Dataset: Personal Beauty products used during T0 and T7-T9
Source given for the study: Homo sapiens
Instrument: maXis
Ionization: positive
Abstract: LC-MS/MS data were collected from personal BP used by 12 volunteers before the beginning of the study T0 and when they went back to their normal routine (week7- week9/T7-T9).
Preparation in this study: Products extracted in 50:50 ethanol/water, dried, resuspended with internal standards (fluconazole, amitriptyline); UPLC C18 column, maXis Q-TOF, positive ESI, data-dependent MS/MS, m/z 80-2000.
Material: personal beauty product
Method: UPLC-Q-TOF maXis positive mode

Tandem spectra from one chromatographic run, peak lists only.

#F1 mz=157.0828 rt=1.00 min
100.992;33, 124.047;26, 133.048;34, 139.006;36, 139.079;31, 139.943;29, 140.117;28, 157.081;100

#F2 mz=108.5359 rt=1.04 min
86.006;94, 86.923;42, 87.003;100, 87.040;54, 87.097;51, 89.965;94, 90.946;78, 98.014;94
98.854;32, 106.016;89

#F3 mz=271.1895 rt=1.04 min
83.087;54, 97.095;46, 111.054;15, 156.994;44, 158.085;35, 170.004;35, 209.003;44, 211.204;46
213.993;39, 223.097;39, 228.913;39, 229.072;41, 229.211;37, 230.223;32, 247.228;54, 255.178;52
271.190;100

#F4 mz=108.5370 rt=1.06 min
87.003;100, 90.950;43, 96.010;73

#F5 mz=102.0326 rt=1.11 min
79.016;19, 79.049;4, 88.024;100, 91.071;5, 97.027;41, 100.033;12

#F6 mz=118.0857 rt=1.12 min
116.964;14, 117.955;16, 118.087;100

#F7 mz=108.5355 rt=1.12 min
86.010;40, 87.525;11, 89.505;45, 97.515;55, 98.511;100, 99.525;42, 105.013;42, 106.750;38

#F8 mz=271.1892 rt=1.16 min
84.958;33, 93.069;44, 95.084;29, 211.982;40, 213.008;40, 213.975;20, 216.065;76, 228.762;27
229.211;33, 250.112;57, 255.170;29, 271.191;100

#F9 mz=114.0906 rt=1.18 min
97.104;50, 114.092;100

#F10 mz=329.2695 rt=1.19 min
125.030;32, 149.052;42, 153.051;54, 158.085;37, 163.149;41, 182.083;54, 199.168;100, 200.174;26
202.201;40, 239.232;45, 247.178;17, 265.907;52, 277.143;47, 283.152;41, 288.172;75, 295.200;42
303.181;57

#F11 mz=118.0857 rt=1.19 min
118.050;32, 118.085;100

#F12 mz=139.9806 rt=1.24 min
81.016;17, 84.958;55, 95.085;24, 97.065;24, 121.025;25, 121.067;24, 125.965;42, 139.982;100

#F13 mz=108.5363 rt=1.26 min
86.008;55, 96.010;100, 99.016;97

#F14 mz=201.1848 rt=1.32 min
81.005;70, 81.064;80, 81.077;32, 85.012;8, 92.998;83, 97.964;83, 97.988;80, 101.062;83
116.966;65, 128.950;76, 139.114;77, 141.980;100, 148.981;79, 158.956;59, 159.969;54, 160.970;73
162.004;77, 179.004;65, 181.156;51, 182.989;51

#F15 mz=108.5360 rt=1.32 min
87.003;47, 87.776;30, 96.007;51, 97.516;59, 98.512;100

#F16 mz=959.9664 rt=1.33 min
271.156;42, 326.982;46, 340.345;18, 400.775;35, 413.256;43, 475.978;50, 501.208;29, 621.592;5
621.735;47, 719.907;41, 754.111;46, 829.944;36, 901.042;14, 921.989;50, 936.351;12, 954.125;18
957.997;36, 959.964;100

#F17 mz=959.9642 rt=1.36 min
235.026;45, 297.041;5, 360.091;45, 375.119;36, 402.803;12, 416.739;45, 441.119;27, 444.822;36
494.882;32, 537.995;21, 645.767;24, 693.944;50, 773.406;23, 797.861;29, 811.877;40, 814.467;34
911.185;35, 959.956;100

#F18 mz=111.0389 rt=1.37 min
87.005;80, 88.018;84, 96.010;81, 97.032;100, 100.932;28

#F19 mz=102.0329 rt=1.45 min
79.020;100, 88.023;64, 100.033;32

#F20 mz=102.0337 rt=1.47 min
79.017;100, 80.072;3, 84.957;38, 85.026;32, 88.023;68, 97.027;53, 98.053;3, 100.035;27

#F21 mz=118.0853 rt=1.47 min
89.978;27, 99.950;18, 118.089;100

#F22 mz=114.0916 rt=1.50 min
96.958;36, 114.090;100

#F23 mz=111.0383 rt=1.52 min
79.017;51, 87.001;39, 88.023;100, 95.091;13, 96.010;45, 97.029;46, 99.013;34, 100.033;31
101.002;18, 108.108;12

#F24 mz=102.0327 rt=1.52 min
79.017;71, 88.023;100, 97.028;78, 98.029;52

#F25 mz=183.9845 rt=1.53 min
84.964;38, 85.098;41, 97.968;82, 109.098;72, 113.966;71, 125.985;37, 126.041;29, 133.985;40
139.986;33, 141.859;49, 141.959;43, 143.955;40, 143.996;40, 148.979;48, 150.980;48, 151.071;52
159.968;100, 160.970;49, 167.011;33, 167.139;33, 177.980;41

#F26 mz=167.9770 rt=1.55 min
84.957;40, 97.990;54, 125.056;38, 126.949;38, 132.958;69, 148.974;100

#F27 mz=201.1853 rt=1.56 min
103.087;26, 107.947;19, 135.050;27, 159.971;30, 167.070;23, 167.106;12, 177.977;26, 183.161;30
185.119;38, 201.188;100

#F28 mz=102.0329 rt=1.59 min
78.998;40, 79.014;40, 79.083;27, 88.021;100, 97.028;45

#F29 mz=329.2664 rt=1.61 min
149.052;57, 161.174;12, 199.172;100, 200.174;42, 232.903;37, 247.863;53, 270.021;42, 281.192;50
327.205;22

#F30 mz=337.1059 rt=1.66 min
87.044;27, 113.130;31, 199.036;30, 211.034;40, 211.109;28, 253.086;27, 255.104;33, 283.256;11
284.056;24, 288.115;29, 300.797;24, 314.137;23, 319.175;36, 321.734;12, 333.151;33, 337.103;100

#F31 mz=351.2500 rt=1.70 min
113.960;39, 115.071;45, 210.070;17, 220.811;46, 267.255;20, 282.942;55, 283.152;49, 287.164;49
293.179;40, 302.327;15, 307.057;33, 327.180;48, 328.199;56, 329.190;15, 332.053;29, 351.250;100

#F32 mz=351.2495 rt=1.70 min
151.093;17, 179.113;24, 203.907;25, 213.043;21, 249.148;26, 263.091;18, 273.140;23, 293.178;21
303.074;20, 306.092;17, 307.137;11, 309.255;17, 320.960;25, 328.163;25, 332.995;25, 333.206;25
336.228;15, 351.249;100

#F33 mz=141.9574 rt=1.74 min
90.525;100, 97.951;45, 113.094;49

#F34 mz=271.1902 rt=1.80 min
109.100;20, 111.082;16, 125.096;25, 140.030;20, 211.207;16, 227.138;13, 229.174;21, 253.215;17
255.174;15, 255.215;17, 266.303;12, 271.192;100

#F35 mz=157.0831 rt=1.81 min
95.089;41, 111.006;12, 111.075;32, 121.972;33, 133.050;49, 139.077;13, 139.962;35, 157.080;100

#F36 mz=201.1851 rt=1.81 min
81.070;33, 101.064;42, 121.097;40, 129.088;50, 137.147;27, 156.071;58, 157.076;57, 159.962;28
160.914;54, 171.128;49, 177.975;19, 179.103;57, 179.981;55, 183.171;48, 184.171;51, 185.160;58
201.187;100

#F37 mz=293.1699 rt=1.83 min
85.100;53, 107.070;56, 120.953;54, 157.049;100, 158.060;66, 179.120;35, 185.152;46, 203.091;53
214.953;54, 231.077;37, 246.048;37, 250.930;55, 275.012;26, 275.164;39, 277.136;27, 293.171;29

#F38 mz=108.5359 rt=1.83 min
97.514;47, 98.012;37, 98.510;100

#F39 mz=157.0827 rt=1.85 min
93.068;49, 130.102;37, 131.963;38, 139.084;47, 157.085;100

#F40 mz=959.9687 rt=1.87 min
247.090;42, 335.911;29, 368.247;41, 395.199;36, 612.928;27, 614.154;29, 636.946;38, 644.171;37
654.938;39, 675.059;24, 707.194;44, 730.362;33, 770.241;28, 804.045;45, 805.280;27, 851.079;28
893.871;43, 915.451;51, 942.523;38, 953.787;34, 958.003;58, 959.969;100

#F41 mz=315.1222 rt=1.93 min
127.036;14, 149.059;100, 150.058;38, 152.118;31, 153.132;34, 153.150;19, 210.973;46, 237.121;33
250.930;36, 263.056;33, 271.208;46, 275.154;39, 279.976;41

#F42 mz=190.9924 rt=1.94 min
99.044;28, 115.075;15, 133.064;23, 135.083;33, 139.985;30, 143.991;21, 149.968;37, 155.109;17
167.149;9, 167.978;100, 168.982;21, 183.179;19

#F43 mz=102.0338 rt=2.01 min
79.015;12, 88.020;100, 97.028;36, 100.031;41

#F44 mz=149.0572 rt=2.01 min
105.040;72, 105.054;56, 114.030;39, 126.056;88, 132.004;34, 149.058;100

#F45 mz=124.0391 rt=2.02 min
89.066;100, 100.027;31, 124.036;64

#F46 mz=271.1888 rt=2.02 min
97.099;16, 133.071;33, 139.042;45, 143.110;38, 149.098;46, 193.989;38, 197.162;4, 229.213;47
237.881;14, 240.165;28, 247.078;47, 255.165;38, 255.273;10, 259.226;40, 271.191;100

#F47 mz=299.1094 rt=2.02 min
97.101;39, 111.031;70, 123.114;50, 198.877;31, 210.901;35, 211.054;35, 215.029;52, 224.969;50
239.235;68, 246.847;43, 257.248;81, 258.932;28, 265.146;46, 271.057;37, 276.161;31, 283.179;32
283.232;31, 297.054;62, 297.231;33, 299.114;100

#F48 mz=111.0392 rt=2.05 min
87.005;55, 97.029;52, 99.016;100, 108.017;42

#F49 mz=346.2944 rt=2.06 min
113.095;21, 149.093;17, 199.171;100, 199.219;18, 200.167;20, 212.993;6, 241.173;21, 268.895;10
283.865;18, 301.170;13, 303.194;20, 306.155;9, 319.285;12, 321.067;13, 331.209;18

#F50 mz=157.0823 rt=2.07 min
85.063;29, 126.034;45, 157.085;100

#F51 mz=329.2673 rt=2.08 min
105.033;20, 117.067;41, 131.977;29, 149.059;29, 151.974;39, 177.038;38, 183.174;29, 199.170;100
200.875;27, 201.126;26, 282.079;30, 285.274;24, 290.987;30, 291.190;24, 293.161;32, 295.187;39
303.181;33, 304.293;21

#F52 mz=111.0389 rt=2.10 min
88.005;65, 90.103;22, 93.065;7, 97.029;88, 98.852;54, 99.015;82, 105.905;12, 106.034;100

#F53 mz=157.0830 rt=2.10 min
156.484;34, 157.084;100

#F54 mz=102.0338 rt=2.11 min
79.015;100, 88.026;70, 97.026;91, 100.029;83

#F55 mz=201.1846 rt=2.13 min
82.093;37, 89.060;35, 96.012;52, 97.990;37, 103.073;44, 113.939;37, 159.965;32, 167.139;17
176.975;34, 177.986;35, 179.112;42, 184.104;21, 187.113;43, 201.181;100

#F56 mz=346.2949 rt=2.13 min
173.970;24, 198.924;23, 199.166;100, 200.174;22, 239.958;28, 240.137;22, 250.949;20, 255.130;25
257.042;20, 257.137;11, 258.155;18, 276.181;14, 286.969;20, 293.165;22, 302.123;33, 322.144;23
323.237;19

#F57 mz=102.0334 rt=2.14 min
79.019;100, 84.960;60, 88.027;59, 91.024;38, 97.030;67, 100.029;60

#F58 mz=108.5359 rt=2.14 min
78.890;28, 87.003;45, 87.850;3, 89.509;14, 97.518;35, 98.511;100, 98.534;8, 106.032;25

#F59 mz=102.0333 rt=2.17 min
79.018;66, 82.019;37, 82.070;5, 84.960;23, 88.022;100, 90.948;23, 96.916;26, 97.029;72

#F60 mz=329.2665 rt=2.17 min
131.975;40, 149.059;51, 183.155;15, 199.167;100, 200.183;45, 225.786;3, 258.143;18, 258.999;24
275.144;26, 282.878;31, 300.956;22
